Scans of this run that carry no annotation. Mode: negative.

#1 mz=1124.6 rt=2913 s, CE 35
(367.3,1)
(455.3,1)
(593.3,1)
(635.5,5)
(665.5,59)
(682.9,4)
(683.5,17)
(700.5,2)
(780.3,3)
(884.4,1)
(893.5,1)
(967.1,2)
(975.4,4)
(993.5,2)
(1012.0,1)
(1071.0,1)
(1079.7,5)
(1080.5,2)
(1082.5,1)
(1088.4,42)
(1094.2,2)
(1106.5,100)

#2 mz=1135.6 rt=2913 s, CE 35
(487.0,2)
(534.1,1)
(574.5,2)
(603.2,2)
(606.4,2)
(691.4,17)
(801.6,1)
(850.4,6)
(914.5,2)
(915.5,3)
(932.5,36)
(941.9,2)
(958.7,5)
(976.5,22)
(1029.5,3)
(1047.7,4)
(1054.2,2)
(1073.6,42)
(1091.5,100)
(1098.6,2)
(1099.5,2)
(1117.5,24)

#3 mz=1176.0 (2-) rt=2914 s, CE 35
(420.4,47)
(732.5,43)
(754.6,19)
(919.7,22)
(925.8,17)
(934.5,13)
(941.6,41)
(947.5,14)
(965.4,26)
(1145.0,21)
(1152.0,13)
(1153.9,54)
(1154.6,100)
(1161.5,19)
(1384.5,18)
(1442.5,14)
(1869.7,18)
(1870.6,14)
(1883.7,15)
(1884.6,21)
(1913.6,87)
(1914.7,71)

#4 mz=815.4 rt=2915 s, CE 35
(293.2,11)
(294.2,14)
(311.4,10)
(312.3,5)
(329.3,20)
(330.4,12)
(473.4,15)
(474.3,43)
(475.4,7)
(491.5,25)
(492.4,84)
(493.5,7)
(528.3,6)
(635.6,18)
(636.4,45)
(637.5,21)
(653.4,19)
(654.4,72)
(655.4,6)
(735.8,6)
(798.4,100)
(799.4,53)

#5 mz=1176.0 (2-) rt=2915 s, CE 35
(420.4,38)
(732.7,25)
(754.7,23)
(919.3,14)
(920.1,21)
(925.8,20)
(941.7,31)
(947.4,22)
(948.2,28)
(965.5,12)
(1145.3,17)
(1154.2,100)
(1155.0,24)
(1158.3,23)
(1384.6,19)
(1869.7,14)
(1870.7,22)
(1883.5,22)
(1884.7,21)
(1913.7,58)
(1914.6,45)
(1915.7,32)

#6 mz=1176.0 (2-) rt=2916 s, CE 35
(420.3,41)
(732.2,13)
(740.3,13)
(752.6,11)
(754.5,47)
(762.4,11)
(933.7,16)
(941.4,17)
(956.5,14)
(990.5,11)
(1135.8,11)
(1145.2,23)
(1151.9,17)
(1154.0,91)
(1158.0,26)
(1384.6,19)
(1397.5,14)
(1840.0,13)
(1869.2,12)
(1883.5,30)
(1913.0,11)
(1913.7,100)

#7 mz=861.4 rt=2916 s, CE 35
(415.2,23)
(417.3,18)
(418.2,68)
(461.4,23)
(475.3,35)
(493.3,28)
(579.5,29)
(597.3,33)
(598.6,20)
(629.5,22)
(691.3,39)
(708.3,21)
(779.8,100)
(802.5,36)
(816.7,19)
(817.4,22)
(830.0,53)
(831.3,25)
(840.0,30)
(843.2,38)
(846.6,72)
(852.6,34)

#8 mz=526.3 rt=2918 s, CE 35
(151.1,4)
(153.0,14)
(171.0,11)
(211.1,2)
(229.2,2)
(263.2,4)
(292.9,2)
(329.3,44)
(368.4,8)
(377.1,2)
(412.0,2)
(426.1,3)
(434.3,19)
(436.6,2)
(452.4,100)
(453.3,17)
(480.2,8)
(490.9,3)
(496.7,3)
(502.5,4)
(506.5,3)
(511.2,3)

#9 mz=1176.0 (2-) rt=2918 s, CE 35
(420.3,30)
(675.9,10)
(732.8,27)
(754.9,42)
(934.8,9)
(941.7,42)
(947.5,22)
(956.7,24)
(966.1,11)
(1130.3,10)
(1145.2,14)
(1152.5,8)
(1154.5,68)
(1155.2,12)
(1158.7,13)
(1385.5,12)
(1869.8,10)
(1871.0,19)
(1884.6,19)
(1913.6,25)
(1914.6,100)
(1915.7,23)

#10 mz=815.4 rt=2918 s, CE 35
(293.2,9)
(294.5,8)
(329.3,17)
(330.5,13)
(473.2,15)
(474.4,51)
(475.4,7)
(491.4,35)
(492.4,45)
(635.3,12)
(636.5,33)
(653.3,20)
(654.4,34)
(655.4,27)
(729.5,5)
(736.2,9)
(781.2,13)
(786.4,9)
(795.4,8)
(798.4,100)
(799.4,65)
(802.3,7)

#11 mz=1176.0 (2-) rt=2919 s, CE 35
(420.3,28)
(732.5,28)
(754.5,19)
(919.4,43)
(925.6,22)
(941.4,12)
(955.9,9)
(956.5,12)
(1048.5,10)
(1111.8,9)
(1135.9,10)
(1152.2,12)
(1153.3,14)
(1154.0,61)
(1161.2,19)
(1340.9,13)
(1384.7,13)
(1869.7,43)
(1883.9,19)
(1913.1,13)
(1913.8,100)
(1915.0,10)

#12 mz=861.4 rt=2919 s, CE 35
(281.6,14)
(283.4,18)
(305.4,27)
(338.3,15)
(417.1,36)
(418.3,12)
(525.3,18)
(578.1,17)
(579.4,55)
(580.6,35)
(645.2,38)
(779.9,100)
(787.5,21)
(815.8,92)
(816.6,45)
(817.7,24)
(820.4,13)
(830.9,94)
(839.5,46)
(842.3,21)
(843.3,63)
(853.0,93)

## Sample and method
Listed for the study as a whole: food metagenome, blank sample
Instrument: LTQ-FT (Thermo Fisher Scientific)
Sample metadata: organism: food metagenome; food: Bread
Project: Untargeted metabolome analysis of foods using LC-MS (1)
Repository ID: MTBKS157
